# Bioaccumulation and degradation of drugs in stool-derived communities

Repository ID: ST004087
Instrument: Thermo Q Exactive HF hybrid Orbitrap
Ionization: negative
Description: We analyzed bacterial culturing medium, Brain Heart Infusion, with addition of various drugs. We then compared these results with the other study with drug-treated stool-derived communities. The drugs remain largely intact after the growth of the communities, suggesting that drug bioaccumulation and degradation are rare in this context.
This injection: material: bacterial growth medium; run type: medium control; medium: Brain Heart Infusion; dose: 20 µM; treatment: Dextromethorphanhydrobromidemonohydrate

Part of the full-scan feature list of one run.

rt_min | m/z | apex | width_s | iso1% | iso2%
1.23 | 239.077 | 1.3e5 | 5 | - | -
1.24 | 381.039 | 8.0e5 | 7 | - | -
1.24 | 113.024 | 2.7e5 | 12 | - | -
1.24 | 131.034 | 2.6e5 | 6 | - | -
1.24 | 241.758 | 1.5e5 | 8 | - | -
1.25 | 311.044 | 3.5e5 | 6 | - | -
1.25 | 195.051 | 3.3e5 | 5 | - | -
1.25 | 230.970 | 2.7e5 | 9 | - | -
1.25 | 333.083 | 2.1e5 | 8 | - | -
1.25 | 321.071 | 1.5e5 | 8 | - | -
1.25 | 367.004 | 1.4e5 | 10 | - | -
1.25 | 289.002 | 1.1e6 | 6 | 14 | -
1.25 | 309.045 | 3.9e5 | 6 | - | -
1.26 | 224.988 | 5.6e5 | 5 | - | -
1.26 | 226.986 | 4.9e5 | 4 | - | -
1.26 | 382.043 | 1.4e5 | 8 | - | -
1.27 | 423.116 | 3.7e5 | 10 | - | -
1.27 | 435.189 | 2.4e5 | 6 | - | -
1.27 | 373.173 | 2.2e5 | 4 | - | -
1.27 | 259.055 | 1.4e5 | 4 | - | -
1.27 | 227.114 | 1.3e5 | 5 | - | -
1.27 | 287.004 | 1.2e6 | 6 | 12 | -
1.27 | 257.114 | 4.9e5 | 17 | - | -
1.27 | 183.113 | 4.5e5 | 20 | - | -
1.27 | 300.119 | 2.7e5 | 9 | - | -
1.27 | 227.039 | 2.5e5 | 5 | - | -
1.27 | 227.163 | 2.2e5 | 6 | - | -
1.27 | 80.902 | 1.9e5 | 10 | - | -
1.27 | 454.084 | 1.4e5 | 10 | - | -
1.28 | 177.040 | 4.9e5 | 14 | - | -
1.28 | 227.044 | 2.2e5 | 5 | - | -
1.28 | 276.120 | 1.6e5 | 3 | - | -
1.28 | 229.976 | 1.6e5 | 6 | - | -
1.28 | 380.045 | 1.5e5 | 6 | - | -
1.28 | 267.850 | 1.3e5 | 9 | - | -
1.29 | 389.669 | 2.9e5 | 7 | - | -
1.29 | 358.162 | 2.3e5 | 6 | - | -
1.29 | 301.769 | 2.1e5 | 11 | 50 | -
1.29 | 343.721 | 2.1e5 | 9 | - | -
1.29 | 140.985 | 2.1e5 | 30 | - | -
1.29 | 211.975 | 2.0e5 | 5 | - | -
1.29 | 145.050 | 1.8e5 | 20 | - | -
1.29 | 452.086 | 1.7e5 | 9 | - | -
1.29 | 198.038 | 1.5e5 | 6 | - | -
1.29 | 338.136 | 1.4e5 | 4 | - | -
1.29 | 444.181 | 1.4e5 | 21 | - | -
1.29 | 250.739 | 9.7e5 | 10 | - | -
1.29 | 396.096 | 5.9e5 | 10 | 17 | -
1.29 | 394.098 | 5.3e5 | 10 | 17 | -
1.29 | 307.030 | 5.0e5 | 10 | - | -
1.29 | 285.708 | 4.4e5 | 10 | - | -
1.29 | 380.146 | 3.3e5 | 6 | - | -
1.29 | 178.844 | 2.2e5 | 9 | - | -
1.29 | 78.905 | 1.6e5 | 10 | - | -
1.29 | 196.061 | 1.5e5 | 8 | - | -
1.29 | 302.004 | 1.4e5 | 7 | - | -
1.30 | 309.028 | 5.2e5 | 9 | - | -
1.30 | 248.741 | 4.4e5 | 10 | - | -
1.30 | 341.054 | 1.7e5 | 8 | - | -
1.30 | 209.977 | 1.6e5 | 6 | - | -
1.30 | 335.110 | 1.5e5 | 5 | - | -
1.30 | 78.906 | 1.3e5 | 5 | - | -
1.31 | 391.667 | 2.4e5 | 8 | - | -
1.31 | 235.926 | 2.0e5 | 42 | - | -
1.31 | 304.002 | 1.5e5 | 8 | - | -
1.32 | 371.609 | 2.8e5 | 8 | - | -
1.32 | 375.605 | 1.3e6 | 9 | - | -
1.32 | 182.824 | 6.0e5 | 10 | - | -
1.32 | 130.077 | 5.4e5 | 6 | - | -
1.32 | 421.118 | 3.8e5 | 11 | - | -
1.32 | 180.827 | 3.8e5 | 8 | - | -
1.32 | 184.822 | 3.6e5 | 9 | - | -
1.32 | 345.719 | 3.4e5 | 9 | - | -
1.32 | 126.922 | 1.7e5 | 10 | - | -
1.32 | 205.901 | 1.7e5 | 6 | - | -
1.32 | 158.844 | 1.6e5 | 7 | - | -
1.33 | 283.978 | 1.0e6 | 6 | 10 | 95
1.33 | 373.607 | 9.3e5 | 9 | - | -
1.33 | 329.014 | 9.0e5 | 6 | 16 | 88
1.33 | 377.603 | 8.8e5 | 9 | - | -
1.33 | 331.655 | 8.2e5 | 9 | - | -
1.33 | 292.691 | 8.0e5 | 9 | - | -
1.33 | 329.658 | 7.5e5 | 9 | - | -
1.33 | 252.737 | 6.7e5 | 10 | - | -
1.33 | 250.057 | 4.2e5 | 8 | - | -
1.33 | 333.653 | 4.1e5 | 10 | - | -
1.33 | 297.028 | 3.7e5 | 7 | - | -
1.33 | 287.705 | 3.6e5 | 10 | - | -
1.33 | 327.660 | 2.8e5 | 9 | - | -
1.33 | 347.717 | 2.6e5 | 9 | - | -
1.33 | 343.013 | 2.4e5 | 6 | - | -
1.33 | 379.601 | 2.2e5 | 9 | - | -
1.33 | 180.842 | 2.0e5 | 9 | - | -
1.33 | 224.763 | 1.7e5 | 13 | - | -
1.33 | 162.840 | 1.5e5 | 7 | - | -
1.34 | 298.684 | 6.9e5 | 9 | - | -
1.34 | 171.041 | 5.9e5 | 5 | - | -
1.34 | 204.051 | 4.7e5 | 9 | - | -
1.34 | 296.097 | 4.4e5 | 8 | - | -
1.34 | 295.030 | 4.2e5 | 7 | - | -
1.34 | 160.842 | 2.9e5 | 8 | - | -
1.34 | 124.924 | 1.8e5 | 10 | - | -
1.34 | 251.023 | 1.8e5 | 11 | - | -
1.34 | 339.056 | 1.5e5 | 10 | - | -
1.34 | 177.869 | 1.3e5 | 9 | - | -
1.34 | 144.923 | 7.0e5 | 21 | - | -
1.34 | 505.167 | 3.0e5 | 9 | 29 | 99
1.34 | 341.015 | 2.5e5 | 8 | - | -
1.34 | 303.863 | 1.3e5 | 6 | - | -
1.35 | 239.004 | 9.0e5 | 4 | - | -
1.35 | 243.099 | 8.9e5 | 11 | - | -
1.35 | 199.108 | 3.5e5 | 12 | - | -
1.35 | 214.974 | 2.8e5 | 5 | - | -
1.35 | 289.012 | 2.6e5 | 8 | - | -
1.35 | 212.977 | 2.5e5 | 5 | - | -
1.35 | 287.014 | 1.9e5 | 6 | - | -
1.35 | 254.734 | 1.4e5 | 10 | - | -
1.36 | 100.933 | 1.1e6 | 16 | - | -
1.36 | 241.002 | 9.6e5 | 5 | 9 | -
1.36 | 262.092 | 7.7e5 | 8 | - | -
1.36 | 219.077 | 7.4e5 | 9 | 11 | -
1.36 | 305.014 | 5.6e5 | 4 | - | -
1.36 | 387.189 | 2.7e5 | 6 | - | -
1.36 | 222.765 | 2.7e5 | 11 | - | -
1.36 | 259.102 | 2.4e5 | 11 | - | -
1.36 | 337.004 | 2.3e5 | 4 | - | -
1.36 | 283.996 | 2.3e5 | 6 | - | -
1.36 | 270.017 | 2.2e5 | 6 | - | -
1.36 | 268.019 | 2.2e5 | 6 | - | -
1.36 | 256.838 | 1.7e5 | 14 | - | -
1.36 | 468.114 | 1.6e5 | 11 | - | -
1.36 | 287.994 | 1.6e5 | 11 | - | -
1.36 | 101.933 | 1.4e5 | 31 | - | -
1.36 | 394.041 | 1.4e5 | 4 | - | -
1.36 | 491.151 | 1.3e5 | 9 | - | -
1.37 | 307.012 | 5.2e5 | 4 | - | -
1.37 | 385.173 | 2.9e5 | 4 | - | -
1.37 | 356.147 | 2.7e5 | 4 | - | -
1.37 | 273.071 | 2.6e5 | 5 | - | -
1.37 | 339.002 | 2.2e5 | 5 | - | -
1.37 | 489.200 | 2.0e5 | 6 | - | -
1.37 | 281.998 | 2.0e5 | 7 | - | -
1.37 | 421.173 | 1.4e5 | 5 | - | -
1.37 | 454.202 | 1.3e5 | 6 | - | -
1.37 | 133.078 | 9.7e5 | 4 | - | -
1.37 | 133.021 | 8.9e5 | 3 | - | -
1.37 | 114.019 | 3.2e5 | 8 | - | -
1.37 | 292.013 | 2.1e5 | 4 | - | -
1.37 | 511.183 | 2.0e5 | 5 | - | -
1.37 | 290.015 | 1.6e5 | 5 | - | -
1.38 | 293.136 | 4.2e5 | 5 | - | -
1.38 | 325.013 | 2.6e5 | 6 | - | -
1.38 | 285.065 | 1.9e5 | 10 | - | -
1.39 | 87.008 | 1.3e6 | 3 | - | -
1.39 | 451.184 | 1.1e6 | 4 | 23 | -
1.39 | 453.200 | 6.5e5 | 5 | - | -
1.39 | 262.039 | 3.3e5 | 7 | - | -
1.39 | 181.098 | 3.2e5 | 6 | - | -
1.39 | 477.199 | 3.1e5 | 10 | 33 | -
1.39 | 487.184 | 2.9e5 | 6 | 34 | -
1.39 | 202.017 | 2.8e5 | 9 | - | -
1.39 | 227.043 | 1.7e5 | 3 | - | -
1.39 | 82.953 | 6.7e5 | 17 | - | -
1.39 | 135.054 | 4.6e5 | 14 | - | -
1.39 | 475.184 | 4.0e5 | 5 | 30 | -
1.39 | 167.001 | 3.1e5 | 7 | - | -
1.39 | 293.076 | 2.2e5 | 5 | - | -
1.39 | 430.147 | 2.2e5 | 4 | - | -
1.39 | 165.066 | 2.1e5 | 6 | - | -
1.39 | 226.085 | 2.0e5 | 6 | - | -
1.39 | 240.028 | 2.0e5 | 8 | - | -
1.39 | 432.163 | 1.9e5 | 8 | - | -
1.39 | 227.169 | 1.8e5 | 5 | - | -
1.39 | 116.920 | 1.6e5 | 31 | - | -
1.40 | 314.115 | 1.1e6 | 5 | 29 | -
1.40 | 382.162 | 6.1e5 | 5 | 16 | -
1.40 | 267.109 | 4.1e5 | 7 | - | -
1.40 | 436.184 | 3.3e5 | 5 | - | -
1.40 | 247.044 | 2.5e5 | 15 | - | -
1.40 | 361.126 | 2.3e5 | 5 | - | -
1.40 | 406.162 | 2.2e5 | 5 | - | -
1.40 | 408.096 | 1.9e5 | 5 | - | -
1.40 | 156.072 | 1.5e5 | 5 | - | -
1.40 | 383.145 | 1.5e5 | 8 | - | -
1.40 | 158.050 | 1.4e5 | 11 | - | -
1.41 | 96.008 | 1.9e5 | 6 | - | -
1.41 | 316.151 | 1.9e5 | 6 | - | -
1.41 | 61.987 | 5.9e5 | 18 | - | -
1.41 | 359.146 | 2.1e5 | 7 | - | -
1.41 | 406.098 | 1.9e5 | 6 | - | -
1.41 | 306.120 | 1.3e5 | 16 | - | -
1.42 | 411.225 | 6.7e5 | 7 | 25 | -
1.42 | 303.083 | 2.5e5 | 5 | - | -
1.42 | 338.109 | 2.4e5 | 7 | - | -
1.42 | 426.244 | 2.1e5 | 8 | - | -
1.42 | 232.975 | 2.0e5 | 11 | - | -
1.42 | 384.178 | 1.7e5 | 6 | - | -
1.42 | 391.136 | 1.6e5 | 7 | - | -
1.42 | 395.146 | 1.5e5 | 7 | - | -
1.43 | 201.088 | 4.9e5 | 8 | - | -
1.43 | 270.098 | 3.3e5 | 5 | - | -
1.43 | 313.141 | 3.1e5 | 5 | - | -
1.43 | 332.021 | 2.6e5 | 11 | - | -
1.43 | 216.051 | 2.4e5 | 7 | - | -
1.43 | 290.125 | 2.3e5 | 7 | - | -
1.43 | 274.130 | 2.2e5 | 5 | - | -
1.43 | 213.088 | 2.0e5 | 9 | - | -
1.43 | 301.012 | 1.8e5 | 5 | - | -
1.43 | 198.077 | 1.8e5 | 9 | - | -
1.43 | 275.095 | 1.4e5 | 6 | - | -
1.43 | 301.997 | 1.3e5 | 5 | - | -
1.43 | 270.060 | 1.3e5 | 6 | - | -
1.43 | 289.039 | 1.3e5 | 10 | - | -
1.44 | 263.071 | 1.2e6 | 16 | - | -
1.44 | 159.046 | 5.3e5 | 13 | - | -
1.44 | 367.162 | 3.5e5 | 5 | 28 | -
1.44 | 202.072 | 2.7e5 | 11 | - | -
1.44 | 388.188 | 2.5e5 | 8 | - | -
1.44 | 182.057 | 2.4e5 | 5 | - | -
1.44 | 199.061 | 2.2e5 | 17 | - | -
1.44 | 71.013 | 2.0e5 | 12 | - | -
1.44 | 257.078 | 1.9e5 | 8 | - | -
1.44 | 157.061 | 1.8e5 | 8 | - | -
1.44 | 336.130 | 1.7e5 | 8 | - | -
1.44 | 225.148 | 1.7e5 | 4 | - | -
1.44 | 179.034 | 1.6e5 | 12 | - | -
1.44 | 162.982 | 1.5e5 | 24 | - | -
1.44 | 126.066 | 1.5e5 | 7 | - | -
1.44 | 248.078 | 1.4e5 | 9 | - | -
1.44 | 89.008 | 1.4e5 | 7 | - | -
1.44 | 215.973 | 2.8e5 | 12 | - | -
1.44 | 246.065 | 1.9e5 | 6 | - | -
1.44 | 193.036 | 1.4e5 | 5 | - | -
1.44 | 408.145 | 1.3e5 | 3 | - | -
1.46 | 115.920 | 1.1e6 | 15 | - | -
1.46 | 162.048 | 1.8e5 | 11 | - | -
1.46 | 125.046 | 9.2e5 | 7 | - | -
1.46 | 339.123 | 1.9e5 | 5 | - | -
1.46 | 325.184 | 1.4e5 | 18 | - | -
1.46 | 350.146 | 1.4e5 | 6 | - | -
1.46 | 201.038 | 1.3e5 | 12 | - | -
1.47 | 216.087 | 1.5e6 | 5 | 9 | -
1.47 | 144.923 | 7.0e5 | 13 | - | -
1.47 | 182.996 | 6.2e5 | 10 | - | -
1.47 | 248.033 | 6.0e5 | 4 | 13 | 29
1.47 | 222.974 | 4.6e5 | 12 | - | -
1.47 | 246.088 | 4.5e5 | 7 | - | -
1.47 | 310.120 | 4.2e5 | 8 | - | -
1.47 | 298.104 | 2.0e5 | 4 | - | -
1.47 | 203.082 | 2.0e5 | 8 | - | -
1.47 | 380.113 | 1.4e5 | 4 | - | -
1.48 | 133.023 | 8.0e5 | 3 | - | -
1.48 | 346.115 | 5.1e5 | 4 | 14 | -
1.48 | 326.050 | 4.3e5 | 5 | - | -
1.48 | 369.130 | 3.3e5 | 4 | - | -
1.48 | 214.108 | 2.8e5 | 11 | - | -
1.48 | 152.035 | 2.7e5 | 5 | - | -
1.48 | 226.995 | 1.9e5 | 18 | - | -
1.48 | 259.094 | 1.7e5 | 9 | - | -
1.48 | 264.074 | 1.4e5 | 19 | - | -
1.48 | 248.023 | 4.3e5 | 7 | - | -
1.49 | 316.107 | 4.3e5 | 7 | - | -
1.49 | 258.062 | 4.1e5 | 5 | - | -
1.49 | 328.188 | 1.3e5 | 15 | - | -
1.50 | 176.082 | 2.6e5 | 8 | - | -
1.50 | 333.083 | 2.1e5 | 8 | - | -
1.50 | 300.073 | 2.0e5 | 5 | - | -
1.50 | 398.193 | 2.0e5 | 8 | - | -
1.50 | 183.041 | 1.4e5 | 10 | - | -
1.51 | 454.183 | 5.7e5 | 5 | 25 | -
1.51 | 209.066 | 1.7e5 | 15 | - | -
1.51 | 119.034 | 9.2e5 | 2 | - | -
1.51 | 218.026 | 1.5e5 | 7 | - | -
1.51 | 323.044 | 1.5e5 | 15 | - | -
1.51 | 305.216 | 1.3e5 | 8 | - | -
1.52 | 229.058 | 2.2e5 | 6 | - | -
1.52 | 230.050 | 1.6e5 | 8 | - | -
1.52 | 87.023 | 1.6e5 | 2 | - | -
1.52 | 229.037 | 1.3e5 | 8 | - | -
1.52 | 270.110 | 1.3e5 | 7 | - | -
1.53 | 130.087 | 1.5e6 | 4 | - | -
1.53 | 196.072 | 5.7e5 | 6 | 11 | -
1.53 | 296.042 | 1.4e5 | 6 | - | -
1.53 | 270.066 | 4.4e5 | 7 | - | -
1.53 | 430.220 | 1.7e5 | 6 | - | -
1.54 | 100.933 | 7.2e5 | 10 | - | -
1.54 | 200.056 | 3.8e5 | 6 | - | -
1.54 | 291.200 | 2.1e5 | 8 | - | -
1.54 | 86.993 | 2.0e5 | 10 | - | -
1.54 | 245.045 | 1.8e5 | 8 | - | -
1.54 | 357.080 | 1.6e5 | 13 | - | -
1.54 | 303.027 | 1.4e5 | 11 | - | -
1.55 | 264.088 | 1.7e5 | 7 | - | -
1.55 | 155.046 | 1.6e5 | 6 | - | -
1.55 | 232.939 | 1.6e5 | 12 | - | -
1.55 | 362.092 | 1.4e5 | 6 | - | -
1.56 | 189.033 | 1.0e6 | 6 | 9 | -
1.56 | 424.176 | 7.6e5 | 6 | 22 | -
1.56 | 215.103 | 7.3e5 | 15 | - | -
1.56 | 470.160 | 2.5e5 | 7 | - | -
1.56 | 184.043 | 2.4e5 | 7 | - | -
1.56 | 86.994 | 1.3e5 | 6 | - | -
1.56 | 376.181 | 3.7e5 | 7 | - | -
1.56 | 321.109 | 3.4e5 | 7 | - | -
1.56 | 88.011 | 3.0e5 | 10 | - | -
1.56 | 252.948 | 2.4e5 | 24 | - | -
1.56 | 224.104 | 2.3e5 | 7 | - | -
1.56 | 205.029 | 1.5e5 | 23 | - | -
1.56 | 342.027 | 1.5e5 | 5 | - | -
1.57 | 302.092 | 4.7e5 | 3 | - | -
1.57 | 414.188 | 3.5e5 | 6 | - | -
1.57 | 277.184 | 2.5e5 | 7 | - | -
1.57 | 431.161 | 1.6e5 | 5 | - | -
1.58 | 61.987 | 6.8e5 | 9 | - | -
1.58 | 500.225 | 1.9e5 | 6 | - | -
1.58 | 73.029 | 1.8e5 | 7 | - | -
1.58 | 364.146 | 1.4e5 | 5 | - | -
1.58 | 68.995 | 1.4e6 | 15 | - | -
1.58 | 172.061 | 1.1e6 | 9 | 10 | -
1.58 | 236.056 | 5.9e5 | 12 | - | -
1.58 | 133.077 | 5.2e5 | 8 | - | -
1.58 | 128.071 | 4.1e5 | 8 | - | -
1.58 | 113.988 | 3.9e5 | 24 | - | -
1.58 | 261.079 | 3.5e5 | 4 | - | -
1.58 | 159.007 | 2.8e5 | 12 | - | -
1.58 | 147.026 | 2.4e5 | 4 | - | -
1.58 | 460.230 | 1.8e5 | 10 | - | -
1.58 | 348.076 | 1.8e5 | 3 | - | -
1.58 | 261.059 | 1.6e5 | 2 | - | -
1.58 | 381.116 | 1.4e5 | 7 | - | -
1.59 | 247.063 | 1.0e6 | 3 | - | -
1.59 | 177.022 | 9.7e5 | 8 | - | -
1.59 | 218.960 | 6.2e5 | 5 | - | -
1.59 | 181.017 | 2.8e5 | 7 | - | -
1.59 | 187.022 | 2.5e5 | 4 | - | -
1.59 | 189.040 | 2.0e5 | 6 | - | -
1.59 | 410.134 | 1.9e5 | 6 | - | -
1.59 | 260.970 | 1.4e5 | 3 | - | -
1.60 | 160.061 | 9.6e5 | 7 | - | -
1.60 | 239.077 | 9.5e5 | 3 | - | -
1.60 | 82.953 | 7.6e5 | 20 | - | -
1.60 | 133.079 | 7.0e5 | 10 | - | -
1.60 | 362.149 | 5.6e5 | 6 | 17 | -
1.60 | 389.168 | 3.3e5 | 5 | - | -
1.60 | 233.028 | 3.2e5 | 4 | - | -
1.60 | 191.001 | 3.2e5 | 8 | - | -
1.60 | 278.099 | 2.2e5 | 7 | - | -
1.60 | 292.996 | 2.1e5 | 3 | - | -
1.60 | 80.964 | 1.7e5 | 16 | - | -
1.60 | 133.058 | 1.5e5 | 8 | - | -
1.60 | 134.036 | 1.4e5 | 4 | - | -
1.60 | 61.987 | 8.9e5 | 5 | - | -
1.60 | 101.024 | 8.2e5 | 5 | - | -
1.60 | 254.089 | 7.6e5 | 4 | - | -
1.60 | 129.019 | 7.5e5 | 7 | - | -
1.60 | 222.063 | 4.5e5 | 4 | - | -
1.60 | 478.186 | 3.3e5 | 3 | - | -
1.60 | 127.000 | 3.1e5 | 11 | - | -
1.60 | 174.022 | 2.2e5 | 3 | - | -
1.60 | 321.046 | 1.8e5 | 11 | - | -
1.60 | 522.176 | 1.8e5 | 4 | - | -
1.60 | 294.119 | 1.5e5 | 5 | - | -
1.60 | 155.011 | 1.5e5 | 6 | - | -
1.60 | 461.086 | 1.5e5 | 4 | - | -
1.60 | 286.061 | 1.4e5 | 2 | - | -
1.61 | 188.056 | 8.0e5 | 13 | 10 | -
1.61 | 325.081 | 7.4e5 | 7 | 17 | 35
1.61 | 440.165 | 3.5e5 | 6 | - | -
1.61 | 383.144 | 2.5e5 | 4 | - | -
1.61 | 117.055 | 1.4e5 | 4 | - | -
1.61 | 653.352 | 1.3e5 | 2 | - | -
1.62 | 277.096 | 8.8e5 | 8 | - | -
1.62 | 393.134 | 7.3e5 | 5 | - | -
1.62 | 268.105 | 4.2e5 | 5 | - | -
1.62 | 263.104 | 2.4e5 | 5 | - | -
1.62 | 457.231 | 1.8e5 | 11 | - | -
1.62 | 381.019 | 1.4e5 | 5 | - | -
1.62 | 183.077 | 1.4e5 | 8 | - | -
1.62 | 60.280 | 7.1e5 | 6 | - | -
1.62 | 60.279 | 7.0e5 | 5 | - | -
1.62 | 469.231 | 6.5e5 | 5 | 25 | -
1.62 | 285.055 | 4.5e5 | 5 | - | -
1.62 | 372.160 | 4.1e5 | 5 | - | -
1.62 | 175.061 | 4.1e5 | 5 | - | -
1.62 | 341.045 | 3.7e5 | 7 | - | -
1.62 | 249.043 | 2.9e5 | 6 | - | -
1.62 | 446.214 | 2.7e5 | 5 | - | -
1.62 | 243.044 | 2.7e5 | 7 | - | -
1.62 | 107.035 | 2.5e5 | 5 | - | -
1.62 | 614.287 | 2.3e5 | 5 | - | -
1.62 | 313.131 | 2.2e5 | 5 | - | -
1.62 | 779.293 | 2.2e5 | 3 | - | -
1.62 | 347.146 | 1.8e5 | 5 | - | -
1.62 | 363.029 | 1.5e5 | 14 | - | -
1.62 | 437.241 | 1.5e5 | 7 | - | -
1.62 | 242.191 | 1.3e5 | 4 | - | -
1.63 | 180.052 | 5.0e5 | 5 | - | -
1.63 | 376.173 | 3.7e5 | 4 | 34 | -
1.63 | 279.093 | 2.8e5 | 9 | - | -
1.63 | 527.182 | 2.2e5 | 2 | - | -
